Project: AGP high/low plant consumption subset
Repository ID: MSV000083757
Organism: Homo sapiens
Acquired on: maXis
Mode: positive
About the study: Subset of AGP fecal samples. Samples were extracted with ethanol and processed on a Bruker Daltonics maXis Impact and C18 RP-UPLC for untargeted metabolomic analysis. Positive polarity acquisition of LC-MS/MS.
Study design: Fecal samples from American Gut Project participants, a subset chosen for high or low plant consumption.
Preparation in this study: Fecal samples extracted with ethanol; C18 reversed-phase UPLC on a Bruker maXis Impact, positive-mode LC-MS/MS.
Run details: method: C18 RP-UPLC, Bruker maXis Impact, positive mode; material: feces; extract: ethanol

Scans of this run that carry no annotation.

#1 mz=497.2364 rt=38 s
```
495.240[100]
497.235[89]
437.234[12]
```

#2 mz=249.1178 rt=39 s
```
249.117[100]
205.089[11]
181.044[10]
207.055[9]
233.068[7]
227.105[7]
139.050[7]
163.030[7]
195.056[5]
204.121[4]
137.013[4]
160.028[4]
220.109[4]
135.083[3]
161.046[3]
119.002[3]
166.063[3]
145.016[3]
195.106[3]
202.108[3]
161.010[3]
146.019[3]
209.097[3]
241.083[3]
142.953[3]
148.081[2]
162.057[2]
199.043[2]
```

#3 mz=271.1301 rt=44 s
```
271.131[100]
207.056[12]
251.084[8]
174.071[7]
183.073[6]
163.025[6]
189.042[6]
181.038[5]
118.044[4]
176.080[4]
177.110[4]
119.000[3]
145.099[3]
236.129[3]
89.061[3]
126.042[3]
229.049[3]
86.099[3]
167.076[3]
225.064[3]
226.099[3]
145.021[3]
160.990[3]
173.985[3]
261.892[3]
101.018[3]
227.123[3]
144.082[3]
```

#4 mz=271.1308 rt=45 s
```
271.130[100]
161.062[12]
225.063[7]
211.098[6]
251.084[5]
123.080[5]
181.037[5]
164.046[4]
160.007[4]
147.039[4]
211.205[4]
249.114[4]
259.086[4]
163.022[4]
227.073[3]
182.071[3]
224.129[3]
183.079[3]
224.104[3]
136.949[3]
193.055[3]
269.206[3]
207.050[3]
233.076[3]
251.160[3]
146.080[2]
253.085[2]
145.016[2]
```

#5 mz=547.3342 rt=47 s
```
133.085[100]
89.060[90]
177.113[54]
503.310[12]
547.328[10]
87.041[9]
175.099[9]
283.183[8]
221.141[7]
223.152[5]
131.068[4]
327.213[4]
```

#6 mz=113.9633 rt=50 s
```
90.947[100]
113.960[30]
102.949[27]
108.958[22]
```

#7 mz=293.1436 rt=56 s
```
293.143[100]
163.028[21]
207.049[17]
145.016[16]
189.043[12]
181.037[10]
233.068[10]
102.094[10]
161.070[9]
139.040[9]
251.086[8]
194.147[8]
227.112[8]
195.048[8]
205.092[8]
249.119[8]
187.073[8]
209.036[8]
176.989[7]
154.061[7]
103.092[7]
145.048[7]
161.048[7]
196.078[7]
251.074[7]
97.104[6]
171.139[6]
193.137[6]
```

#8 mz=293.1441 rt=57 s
```
293.144[100]
251.084[16]
207.053[14]
277.100[13]
145.018[10]
189.039[9]
163.028[7]
174.078[7]
210.104[6]
147.046[6]
107.048[6]
233.078[6]
137.038[5]
133.083[5]
242.039[5]
181.039[5]
249.114[5]
271.138[5]
152.059[5]
211.029[4]
196.089[4]
279.974[4]
208.060[4]
223.038[4]
251.969[4]
248.100[4]
249.035[4]
156.890[4]
```

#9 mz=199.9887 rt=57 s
```
176.970[100]
114.970[47]
158.967[42]
128.948[32]
146.959[21]
177.959[18]
83.087[15]
153.956[14]
124.969[13]
155.971[9]
179.989[9]
181.990[9]
125.002[9]
136.941[9]
107.949[8]
108.960[8]
181.010[8]
193.976[5]
```

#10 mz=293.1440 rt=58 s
```
293.143[100]
251.078[16]
207.054[11]
181.038[11]
161.063[10]
163.027[9]
139.052[7]
137.135[6]
174.071[6]
205.092[6]
291.081[5]
144.080[5]
249.114[5]
133.087[5]
140.139[4]
251.989[4]
227.104[4]
119.000[4]
206.096[4]
233.062[4]
225.069[4]
291.224[4]
226.021[4]
277.099[4]
84.959[4]
233.034[3]
257.132[3]
133.018[3]
```

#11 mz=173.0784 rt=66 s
```
173.080[100]
122.018[33]
84.959[22]
131.937[20]
148.978[17]
90.901[16]
132.001[16]
149.940[16]
130.915[14]
154.915[12]
167.952[11]
104.010[7]
```

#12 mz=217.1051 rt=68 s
```
217.103[100]
173.084[20]
83.019[15]
123.075[14]
101.060[14]
199.096[13]
79.043[9]
188.987[8]
```

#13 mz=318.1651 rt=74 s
```
318.165[100]
316.161[5]
299.042[5]
133.090[5]
307.160[4]
293.270[4]
251.885[4]
146.089[3]
251.078[3]
205.102[3]
124.081[3]
99.118[3]
105.056[3]
89.059[3]
255.236[3]
281.084[3]
102.068[3]
240.897[3]
315.661[3]
108.094[3]
195.066[3]
290.908[3]
266.908[2]
293.069[2]
264.090[2]
109.100[2]
160.988[2]
316.661[2]
```

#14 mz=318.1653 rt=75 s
```
318.165[100]
89.057[12]
316.150[9]
294.990[6]
316.659[6]
207.046[5]
156.080[5]
195.015[5]
268.049[5]
98.059[5]
177.114[5]
315.988[4]
133.088[4]
86.098[4]
273.310[4]
292.995[4]
209.052[4]
255.221[4]
228.050[4]
252.010[4]
211.126[4]
136.969[4]
146.088[4]
265.102[4]
160.978[3]
179.000[3]
117.089[3]
287.093[3]
```

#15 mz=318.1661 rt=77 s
```
318.166[100]
89.060[17]
283.111[6]
259.086[5]
316.161[5]
140.053[4]
134.085[4]
230.973[4]
296.142[4]
81.064[4]
244.854[3]
285.898[3]
300.971[3]
86.096[3]
211.051[3]
213.055[3]
231.027[3]
252.088[3]
117.067[3]
202.130[3]
263.201[3]
263.895[3]
300.081[3]
188.103[2]
310.914[2]
312.730[2]
314.920[2]
133.087[2]
```

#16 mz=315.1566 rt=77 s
```
207.056[100]
251.081[75]
161.013[64]
139.057[62]
145.019[62]
89.058[54]
133.087[51]
220.905[51]
163.026[48]
249.123[48]
293.145[47]
271.976[45]
116.060[44]
169.079[42]
135.049[40]
228.110[38]
243.927[37]
136.072[36]
189.866[34]
161.067[33]
260.131[33]
100.986[33]
181.034[33]
245.037[33]
80.054[32]
202.126[31]
181.076[29]
206.936[28]
```

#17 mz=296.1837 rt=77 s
```
133.085[100]
89.060[80]
80.057[51]
146.093[32]
124.082[26]
155.096[23]
177.112[22]
133.105[20]
147.041[20]
87.045[19]
276.904[19]
221.222[18]
102.068[17]
120.078[17]
124.962[17]
134.091[17]
221.155[17]
123.045[15]
149.022[15]
135.100[14]
143.087[14]
189.074[13]
271.838[12]
283.253[11]
99.045[11]
103.869[11]
250.080[11]
107.073[9]
```

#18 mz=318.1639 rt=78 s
```
318.164[100]
316.163[9]
133.087[9]
89.058[7]
272.848[7]
79.050[6]
138.065[6]
165.031[5]
146.095[5]
270.855[5]
124.085[5]
284.889[5]
171.143[5]
98.974[4]
148.027[4]
271.144[4]
215.065[4]
120.081[4]
141.990[4]
267.887[4]
260.122[4]
280.909[4]
287.154[4]
171.946[3]
202.988[3]
87.041[3]
281.109[3]
282.093[3]
```

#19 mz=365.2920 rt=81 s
```
183.146[100]
156.137[54]
363.206[29]
111.049[21]
165.007[17]
307.860[17]
329.137[16]
257.104[15]
205.124[15]
204.085[14]
133.061[13]
217.117[13]
320.860[13]
242.958[13]
343.881[12]
267.848[12]
360.220[12]
363.255[12]
362.678[11]
83.018[11]
193.165[11]
320.162[11]
336.883[11]
363.119[11]
177.068[11]
219.202[10]
181.920[9]
271.890[8]
```

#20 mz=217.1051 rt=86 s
```
217.106[100]
184.039[13]
173.080[12]
173.968[11]
187.913[11]
193.004[10]
158.922[10]
198.068[9]
85.026[5]
```

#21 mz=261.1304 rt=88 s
```
261.128[100]
150.975[19]
165.118[18]
131.016[17]
95.090[16]
108.053[13]
123.080[12]
160.988[11]
222.118[11]
227.115[11]
152.929[9]
```

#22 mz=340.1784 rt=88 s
```
340.178[100]
157.022[7]
155.098[6]
102.067[6]
336.069[6]
207.082[6]
199.039[6]
129.054[5]
162.078[5]
89.061[5]
153.089[5]
153.019[5]
258.110[5]
249.073[4]
306.838[4]
125.058[4]
134.096[4]
257.101[4]
275.040[4]
206.120[4]
283.174[4]
285.054[4]
302.746[4]
332.131[4]
300.891[3]
217.950[3]
223.082[3]
285.089[3]
```

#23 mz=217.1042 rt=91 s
```
217.105[100]
152.113[12]
194.938[9]
144.986[8]
133.932[8]
85.027[6]
203.926[6]
174.949[5]
152.051[3]
```

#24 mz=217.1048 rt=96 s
```
217.102[100]
155.070[11]
120.962[10]
83.046[10]
100.077[9]
192.969[9]
114.968[9]
151.937[9]
192.990[8]
174.954[7]
192.910[5]
```

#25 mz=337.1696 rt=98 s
```
337.168[100]
89.059[28]
251.077[16]
207.054[15]
133.090[13]
144.069[11]
225.066[11]
163.026[10]
277.093[10]
174.081[9]
168.019[9]
122.064[8]
208.918[8]
81.068[8]
116.960[8]
279.080[7]
196.083[7]
245.902[7]
280.907[7]
124.077[6]
255.060[6]
257.850[6]
303.114[6]
311.133[6]
200.122[6]
161.066[5]
182.077[5]
189.047[5]
```

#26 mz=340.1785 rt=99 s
```
340.178[100]
338.169[7]
89.057[5]
90.067[3]
331.222[3]
320.863[3]
155.094[3]
257.055[2]
134.945[2]
161.109[2]
133.087[2]
148.993[2]
102.069[2]
207.058[2]
158.060[2]
220.883[2]
176.934[2]
276.868[2]
333.898[2]
335.017[2]
191.075[2]
149.073[2]
255.084[2]
309.146[2]
329.204[2]
200.974[2]
252.086[2]
217.092[1]
```

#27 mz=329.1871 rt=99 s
```
89.059[100]
133.087[44]
172.055[22]
305.151[20]
175.060[17]
151.023[13]
327.175[13]
286.917[12]
307.135[12]
144.078[12]
267.850[12]
305.920[12]
132.966[12]
290.997[12]
283.178[11]
139.000[11]
87.100[10]
215.084[10]
263.909[10]
215.140[9]
216.997[9]
208.983[9]
265.161[9]
273.072[9]
274.012[8]
286.889[8]
248.877[7]
290.921[7]
```

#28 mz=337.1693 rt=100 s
```
337.169[100]
144.077[37]
251.080[34]
302.098[26]
181.040[23]
207.057[23]
233.067[20]
89.059[20]
207.029[19]
210.117[18]
231.054[18]
188.094[17]
262.129[17]
223.090[16]
133.092[15]
247.059[14]
119.002[14]
221.137[14]
196.085[13]
103.038[13]
174.070[12]
154.067[12]
159.032[12]
177.109[12]
135.099[11]
225.905[11]
255.017[11]
193.964[11]
```

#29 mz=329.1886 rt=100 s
```
89.059[100]
133.089[42]
177.112[42]
166.092[32]
326.925[17]
146.128[16]
81.070[16]
239.145[15]
286.292[15]
107.068[14]
151.938[13]
201.854[13]
226.894[13]
87.043[13]
92.078[13]
286.935[13]
327.218[13]
131.073[12]
173.083[12]
76.928[11]
84.960[11]
149.044[11]
178.993[11]
221.132[11]
169.066[11]
262.906[11]
287.084[11]
301.934[11]
```

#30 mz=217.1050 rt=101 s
```
217.104[100]
176.979[18]
174.953[14]
173.075[12]
194.998[10]
97.104[9]
123.019[8]
166.944[5]
192.981[5]
```

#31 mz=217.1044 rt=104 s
```
217.102[100]
151.939[30]
191.180[12]
157.111[12]
170.813[12]
97.101[7]
92.900[6]
191.055[6]
193.985[3]
```

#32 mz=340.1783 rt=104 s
```
340.179[100]
89.059[6]
331.225[3]
177.110[3]
115.842[2]
310.869[2]
97.100[2]
166.089[2]
144.080[2]
167.986[2]
152.031[2]
131.041[2]
120.083[2]
250.185[2]
218.844[1]
303.143[1]
305.829[1]
330.830[1]
133.084[1]
311.127[1]
332.062[1]
338.236[1]
295.227[1]
283.009[1]
303.110[1]
317.232[1]
167.018[1]
327.185[1]
```

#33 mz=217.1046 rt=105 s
```
217.107[100]
128.951[27]
182.110[14]
173.082[12]
174.951[11]
151.935[11]
194.994[9]
207.032[8]
94.898[8]
177.018[8]
```

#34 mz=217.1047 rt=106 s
```
217.105[100]
193.988[14]
150.985[13]
147.981[12]
171.004[11]
134.010[11]
195.061[11]
146.973[9]
171.929[7]
109.972[7]
94.065[7]
156.971[7]
210.925[7]
84.961[6]
186.892[3]
```

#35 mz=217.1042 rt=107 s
```
217.105[100]
215.079[16]
165.879[10]
173.076[10]
157.960[10]
119.002[9]
195.103[8]
175.083[8]
155.139[8]
213.065[7]
151.932[6]
143.974[4]
```

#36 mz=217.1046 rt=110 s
```
217.103[100]
215.096[14]
173.087[14]
149.011[13]
109.098[12]
149.028[11]
154.980[10]
172.146[9]
169.948[8]
143.027[5]
```

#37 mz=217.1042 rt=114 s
```
217.104[100]
194.946[20]
88.953[13]
133.928[12]
158.971[11]
150.968[8]
169.949[4]
```

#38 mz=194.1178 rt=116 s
```
194.118[100]
135.042[27]
136.956[10]
179.994[8]
165.964[7]
188.923[7]
185.932[7]
```

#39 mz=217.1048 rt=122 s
```
217.102[100]
95.086[12]
157.019[12]
143.972[11]
193.944[9]
188.979[8]
194.940[7]
215.090[5]
97.065[5]
215.017[5]
```

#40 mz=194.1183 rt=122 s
```
194.115[100]
156.091[17]
123.968[16]
168.945[16]
134.944[13]
165.006[11]
152.974[9]
172.973[8]
135.040[5]
```

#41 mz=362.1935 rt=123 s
```
362.194[100]
319.188[7]
133.084[7]
360.693[7]
168.106[7]
207.049[6]
201.015[6]
284.263[5]
360.130[5]
185.115[5]
318.924[5]
140.019[5]
166.088[4]
87.043[4]
179.112[4]
196.064[4]
263.073[4]
315.130[4]
157.085[4]
294.138[4]
341.850[4]
352.815[4]
155.015[3]
171.918[3]
221.139[3]
338.911[3]
261.162[3]
246.086[3]
```

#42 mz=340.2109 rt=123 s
```
89.058[100]
133.082[68]
124.079[39]
87.042[34]
275.931[25]
146.098[24]
102.071[22]
331.221[22]
177.108[21]
195.999[19]
311.082[16]
264.918[14]
266.093[14]
338.165[14]
251.842[13]
90.062[12]
295.870[12]
309.845[11]
166.074[11]
249.038[11]
281.133[10]
338.135[10]
263.235[9]
271.857[9]
283.168[9]
323.934[9]
238.953[9]
196.069[8]
```

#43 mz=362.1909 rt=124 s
```
362.194[100]
144.077[8]
166.085[5]
359.704[5]
121.104[5]
318.157[5]
85.033[4]
357.228[4]
234.080[4]
178.116[4]
189.041[4]
133.089[3]
168.107[3]
278.874[3]
284.844[3]
277.841[3]
307.972[3]
315.864[3]
337.203[3]
223.149[3]
242.889[3]
332.864[3]
137.012[3]
165.094[3]
353.168[3]
```

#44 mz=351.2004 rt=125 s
```
89.059[100]
144.082[65]
177.111[61]
349.182[36]
133.084[34]
221.137[32]
166.091[30]
87.046[25]
217.103[22]
142.023[21]
80.057[20]
243.131[18]
102.087[18]
107.067[18]
204.008[16]
225.919[15]
308.255[15]
123.019[14]
250.935[14]
160.919[14]
280.059[14]
188.104[13]
254.102[13]
341.126[13]
244.085[13]
147.118[12]
227.204[12]
308.029[12]
```

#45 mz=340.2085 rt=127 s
```
89.059[100]
133.085[75]
177.112[25]
80.054[22]
124.081[15]
102.067[14]
111.072[14]
155.097[14]
134.089[12]
131.072[12]
146.097[12]
195.126[8]
90.062[7]
178.115[5]
109.058[4]
```

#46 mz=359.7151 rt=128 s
```
89.059[100]
133.089[50]
207.052[47]
251.079[39]
277.094[34]
161.066[32]
233.066[27]
196.087[24]
188.107[23]
166.092[22]
239.146[21]
195.090[17]
145.025[14]
189.042[14]
163.995[14]
299.079[12]
102.068[12]
229.057[12]
193.099[11]
205.089[11]
221.009[11]
123.042[11]
210.156[11]
217.100[11]
209.988[10]
188.020[10]
218.099[9]
154.082[9]
```

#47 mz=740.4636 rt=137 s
```
740.468[100]
723.437[62]
89.059[61]
133.084[51]
177.111[37]
724.438[17]
237.136[13]
87.045[13]
221.136[10]
679.404[10]
265.163[10]
397.235[8]
415.257[8]
459.275[8]
239.015[7]
657.376[7]
404.943[6]
242.091[6]
503.124[6]
175.094[6]
176.113[6]
239.141[6]
280.190[6]
573.298[6]
353.211[5]
363.165[5]
147.079[5]
264.171[5]
```

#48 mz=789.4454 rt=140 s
```
789.445[100]
785.491[2]
786.509[1]
155.072[1]
206.973[1]
265.154[1]
131.086[1]
769.473[1]
520.098[1]
768.458[1]
399.882[1]
754.763[1]
284.183[1]
134.091[1]
182.068[1]
622.339[1]
678.595[1]
787.439[1]
644.736[1]
689.100[1]
723.471[1]
```

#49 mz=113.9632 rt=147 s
```
90.947[100]
113.963[55]
100.943[15]
108.958[12]
```

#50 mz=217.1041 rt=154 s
```
217.104[100]
137.063[21]
125.022[21]
187.111[10]
170.160[10]
139.036[7]
```

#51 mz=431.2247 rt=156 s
```
431.224[100]
89.059[36]
133.087[22]
102.068[10]
177.112[7]
87.045[6]
94.041[4]
124.077[4]
149.084[4]
134.089[4]
429.226[4]
182.106[3]
305.163[3]
187.103[3]
194.089[3]
221.139[3]
225.066[2]
414.209[2]
112.110[2]
280.830[2]
236.089[2]
151.034[2]
188.100[2]
246.038[2]
190.155[2]
205.099[2]
279.080[2]
305.065[2]
```
